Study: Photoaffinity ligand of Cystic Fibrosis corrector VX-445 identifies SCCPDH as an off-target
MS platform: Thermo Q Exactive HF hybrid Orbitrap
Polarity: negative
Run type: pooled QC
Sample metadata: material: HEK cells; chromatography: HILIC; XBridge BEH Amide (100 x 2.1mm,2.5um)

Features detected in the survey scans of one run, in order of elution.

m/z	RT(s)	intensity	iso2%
126.880	5	7.8e4	-
106.041	8	1.6e5	-
106.041	14	1.2e5	-
106.041	20	1.0e5	-
106.040	22	1.5e5	-
141.867	25	2.8e4	-
106.040	25	9.8e4	-
189.858	27	5.1e4	-
187.861	30	7.3e4	-
106.041	32	9.9e4	-
106.040	35	9.1e4	-
106.041	38	1.8e5	-
106.041	39	1.3e5	-
83.025	39	2.3e4	-
134.865	40	1.1e5	-
106.040	42	1.6e5	-
117.928	45	2.4e4	-
106.041	47	1.2e5	-
106.041	50	1.6e5	-
134.865	52	9.2e4	-
106.040	53	1.8e5	-
106.041	55	1.7e5	-
326.903	56	2.3e4	-
106.041	57	1.6e5	-
164.835	60	4.8e4	-
162.838	62	1.5e5	-
106.040	64	1.5e5	-
160.841	64	1.6e5	-
106.041	66	1.9e5	-
192.928	67	5.5e4	-
489.278	70	5.3e4	-
485.069	71	9.3e4	-
115.920	71	2.5e4	-
589.063	71	3.1e4	-
365.024	71	2.7e4	-
403.066	72	5.2e4	-
273.017	72	5.1e4	-
825.110	72	2.3e4	-
421.227	72	4.3e4	-
165.040	72	3.8e4	-
596.228	72	6.1e4	-
473.283	72	5.6e4	-
276.991	72	3.7e4	-
289.012	72	2.6e4	-
479.034	72	2.5e4	-
212.998	72	2.3e4	-
255.026	72	2.2e4	-
195.999	72	1.9e5	-
170.027	72	5.5e4	-
376.052	72	5.0e4	-
307.195	72	2.4e4	-
248.973	72	2.3e4	-
236.999	72	2.2e4	-
259.001	73	7.2e4	-
98.949	73	4.9e4	-
330.046	73	4.6e4	-
297.243	73	4.0e4	-
239.060	73	3.8e4	-
162.998	73	3.6e4	-
321.211	73	2.3e4	-
223.028	73	2.2e4	-
479.214	73	5.7e4	-
337.206	73	3.4e4	-
447.027	73	3.2e4	-
335.014	73	2.6e4	-
313.079	73	2.3e4	-
208.097	73	2.2e4	-
299.259	73	2.1e4	-
394.976	73	2.1e4	-
293.179	73	1.6e5	-
355.020	73	5.8e4	-
279.164	73	5.0e4	-
581.282	73	2.7e4	-
185.003	73	2.1e4	-
553.251	74	5.0e4	-
255.197	74	3.3e4	-
497.007	74	2.1e4	-
170.833	74	4.1e4	-
381.232	74	2.5e4	-
565.287	74	2.4e4	-
269.212	74	2.2e4	-
241.010	74	6.1e4	-
239.129	74	5.5e4	-
155.143	74	3.0e4	-
419.032	74	2.7e4	-
283.192	74	2.5e4	-
557.025	74	2.3e4	-
495.009	74	2.3e4	-
425.025	74	2.2e4	-
193.815	74	2.1e4	-
309.175	74	8.0e4	-
283.080	74	4.2e4	-
207.139	74	3.8e4	-
249.150	74	3.3e4	-
247.044	74	3.1e4	-
295.155	74	2.6e4	-
601.031	74	2.1e4	-
224.995	74	2.1e4	-
230.986	74	2.1e4	-
167.836	75	8.9e4	-
465.198	75	3.1e4	-
293.050	75	2.6e4	-
281.176	75	2.3e4	-
197.003	75	2.2e4	-
96.960	75	2.2e4	-
106.041	75	1.5e5	-
353.201	75	4.7e4	-
271.228	75	2.8e4	-
447.009	75	2.1e4	-
417.211	75	8.0e4	-
391.161	75	6.0e4	-
168.836	75	2.7e4	-
269.176	75	2.4e4	-
431.193	75	2.3e4	-
313.239	75	2.3e4	-
227.165	75	2.2e4	-
270.171	75	2.2e4	-
427.021	75	2.1e4	-
435.187	75	1.8e5	-
255.822	75	1.6e5	-
493.229	75	5.5e4	-
497.024	75	3.2e4	-
451.219	75	3.1e4	-
475.219	75	2.8e4	-
209.154	75	2.6e4	-
519.245	75	2.3e4	-
525.019	75	2.3e4	-
433.172	75	2.2e4	-
326.988	75	2.2e4	-
294.982	75	2.1e4	-
463.219	76	1.3e5	-
213.149	76	5.9e4	-
253.145	76	4.9e4	-
435.224	76	4.5e4	-
449.203	76	4.1e4	-
551.033	76	2.4e4	-
257.819	76	1.4e5	-
419.193	76	8.9e4	-
100.933	76	8.8e4	-
537.256	76	8.8e4	-
389.182	76	6.2e4	-
509.224	76	6.0e4	-
239.092	76	4.7e4	-
423.187	76	4.1e4	-
611.293	76	4.0e4	-
505.266	76	3.6e4	-
451.182	76	3.3e4	-
171.831	76	2.8e4	-
474.007	76	2.7e4	-
395.015	76	2.2e4	-
569.024	76	2.2e4	-
403.001	76	2.2e4	-
481.030	76	2.1e4	-
199.805	76	1.9e5	-
447.224	76	7.2e4	-
169.833	76	7.2e4	-
259.816	76	5.1e4	-
241.144	76	5.0e4	-
373.187	76	4.1e4	-
477.234	76	3.9e4	-
547.021	76	3.1e4	-
359.171	76	2.8e4	-
309.171	76	2.8e4	-
472.010	76	2.7e4	-
207.005	76	2.5e4	-
477.198	76	2.3e4	-
380.999	76	2.2e4	-
363.009	76	2.2e4	-
138.019	76	1.5e5	-
375.166	76	4.4e4	-
437.023	76	4.3e4	-
509.260	76	3.7e4	-
285.207	76	3.2e4	-
199.134	76	2.5e4	-
269.006	76	2.4e4	-
461.240	76	2.2e4	-
387.166	76	2.1e4	-
521.261	77	6.1e4	-
180.989	77	3.8e4	-
397.227	77	3.3e4	-
491.214	77	2.9e4	-
257.176	77	2.7e4	-
505.011	77	2.5e4	-
447.187	77	2.5e4	-
493.266	77	2.1e4	-
196.984	77	2.1e4	-
201.802	77	4.1e4	-
185.118	77	3.2e4	-
595.298	77	3.0e4	-
533.006	77	2.1e4	-
243.124	77	4.2e4	-
403.161	77	3.2e4	-
549.256	77	2.7e4	-
315.182	77	2.7e4	-
255.160	77	2.7e4	-
461.203	77	2.6e4	-
302.991	77	2.1e4	-
507.245	77	2.1e4	-
243.160	77	9.0e4	-
99.045	77	8.0e4	-
106.040	77	7.8e4	-
215.165	77	5.0e4	-
315.137	77	3.0e4	-
271.192	77	2.5e4	-
193.087	77	2.5e4	-
597.019	77	2.2e4	-
167.107	77	2.1e4	-
211.097	78	7.6e4	-
433.208	78	3.5e4	-
333.018	78	3.3e4	-
437.203	78	2.7e4	-
183.005	78	2.6e4	-
348.993	78	2.4e4	-
403.197	78	4.9e4	-
431.229	78	3.5e4	-
244.985	78	3.1e4	-
501.036	78	2.4e4	-
323.169	78	2.2e4	-
212.998	78	2.1e4	-
229.144	78	6.0e4	-
405.016	78	5.3e4	-
227.129	78	4.8e4	-
377.145	78	4.2e4	-
423.007	78	4.0e4	-
405.177	78	3.1e4	-
188.986	78	3.0e4	-
303.007	78	2.9e4	-
421.172	78	2.8e4	-
467.014	78	2.5e4	-
341.161	78	2.3e4	-
461.007	78	2.3e4	-
93.009	79	7.1e4	-
146.054	79	4.0e4	-
309.153	79	2.8e4	-
267.006	79	2.2e4	-
115.039	79	2.1e4	-
187.007	79	9.1e4	-
121.029	79	8.5e4	-
215.092	79	8.2e4	-
270.208	79	4.8e4	-
113.060	79	4.7e4	-
335.135	79	4.3e4	-
283.111	79	4.2e4	-
358.995	79	4.0e4	-
194.988	79	3.9e4	-
144.045	79	3.1e4	-
301.166	79	2.6e4	-
190.993	79	2.6e4	-
377.182	79	2.4e4	-
373.150	79	2.4e4	-
201.149	79	2.3e4	-
139.076	79	2.3e4	-
375.202	79	2.2e4	-
287.150	79	2.2e4	-
153.091	79	2.1e4	-
135.044	79	2.1e4	-
171.102	79	1.3e5	-
219.030	79	1.0e5	-
361.151	79	5.7e4	-
347.135	79	4.8e4	-
383.015	79	3.9e4	-
319.140	79	2.8e4	-
262.995	79	2.7e4	-
349.150	79	2.7e4	-
417.177	79	2.3e4	-
97.066	79	5.1e4	-
186.998	79	3.4e4	-
385.010	79	2.9e4	-
111.044	79	2.5e4	-
215.129	80	7.5e4	-
333.119	80	4.6e4	-
255.006	80	2.3e4	-
199.097	80	9.7e4	-
157.086	80	2.7e4	-
254.990	80	2.5e4	-
449.023	80	2.3e4	-
393.177	80	2.3e4	-
187.133	80	3.7e4	-
271.119	80	3.2e4	-
379.161	80	2.4e4	-
245.139	80	2.3e4	-
99.926	80	2.1e4	-
172.991	80	7.0e4	-
315.145	80	3.8e4	-
155.107	80	3.6e4	-
213.113	80	3.3e4	-
440.998	80	2.5e4	-
213.015	81	6.2e4	-
87.009	81	5.4e4	-
417.017	81	2.6e4	-
207.005	81	2.5e4	-
201.113	81	1.1e5	-
333.156	81	7.8e4	-
155.071	81	4.6e4	-
433.012	81	4.1e4	-
481.229	81	3.8e4	-
257.140	81	3.6e4	-
257.103	81	3.1e4	-
365.182	81	2.5e4	-
310.164	81	2.4e4	-
471.009	81	2.4e4	-
345.156	81	1.2e5	-
241.108	81	9.8e4	-
407.192	81	6.4e4	-
391.198	81	5.9e4	-
154.992	81	3.4e4	-
144.923	81	3.1e4	-
118.992	81	2.5e4	-
281.006	81	2.5e4	-
127.039	81	3.4e4	-
202.993	81	3.0e4	-
567.266	81	2.7e4	-
332.998	81	2.7e4	-
257.005	81	2.7e4	-
271.001	81	2.5e4	-
174.998	81	2.1e4	-
317.161	82	7.5e4	-
227.092	82	5.3e4	-
435.007	82	2.6e4	-
363.166	82	2.5e4	-
235.000	82	2.3e4	-
317.124	82	9.2e4	-
106.041	82	8.9e4	-
289.129	82	8.6e4	-
173.118	82	6.4e4	-
401.005	82	3.9e4	-
305.124	82	3.7e4	-
465.234	82	3.4e4	-
347.171	82	3.3e4	-
353.004	82	2.7e4	-
493.013	82	2.3e4	-
403.021	82	2.2e4	-
301.129	82	2.5e4	-
421.208	82	2.5e4	-
273.135	82	6.1e4	-
220.984	82	2.2e4	-
259.119	83	7.4e4	-
529.030	83	2.4e4	-
185.081	83	7.8e4	-
170.987	83	5.9e4	-
162.982	83	3.5e4	-
108.045	83	3.0e4	-
135.970	84	5.4e4	-
331.140	84	3.7e4	-
329.161	84	2.9e4	-
125.096	84	2.5e4	-
106.041	84	1.2e5	-
180.878	84	5.7e4	-
324.993	84	2.2e4	-
236.096	84	8.7e4	-
301.012	84	2.9e4	-
212.997	84	2.1e4	-
214.145	85	2.3e5	-
159.102	85	4.0e4	-
180.878	85	8.3e4	-
127.076	85	3.1e4	-
169.086	85	2.7e4	-
178.880	85	2.0e5	-
129.055	85	8.3e4	-
287.114	86	3.1e4	-
215.092	86	7.5e4	-
203.092	86	2.3e4	-
170.985	86	5.5e4	-
229.108	86	3.5e4	-
160.841	86	3.1e4	-
213.964	86	2.7e4	-
159.869	86	2.6e4	-
157.870	86	2.5e4	-
155.873	87	1.6e5	-
106.040	87	1.1e5	-
157.872	87	5.8e4	-
162.838	87	2.8e4	-
740.548	87	1.5e5	11
171.066	87	6.4e4	-
144.991	87	5.3e4	-
297.171	87	2.7e4	-
223.020	87	2.5e4	-
261.134	87	4.7e4	-
200.129	87	4.5e4	-
747.520	87	2.4e4	-
482.176	87	2.5e4	-
483.009	88	3.4e4	-
145.086	88	2.6e4	-
473.004	88	2.7e4	-
213.077	88	2.4e4	-
513.019	88	3.0e4	-
776.547	89	1.0e5	-
364.995	89	6.0e4	-
802.563	89	5.2e4	-
371.059	89	5.1e4	-
481.013	89	4.7e4	-
136.862	89	4.3e4	-
545.026	89	3.1e4	-
301.121	89	2.7e4	-
750.531	89	2.6e4	-
541.014	89	2.4e4	-
504.274	89	2.1e4	-
159.066	89	2.2e5	-
186.113	89	1.1e5	-
199.170	89	7.6e4	-
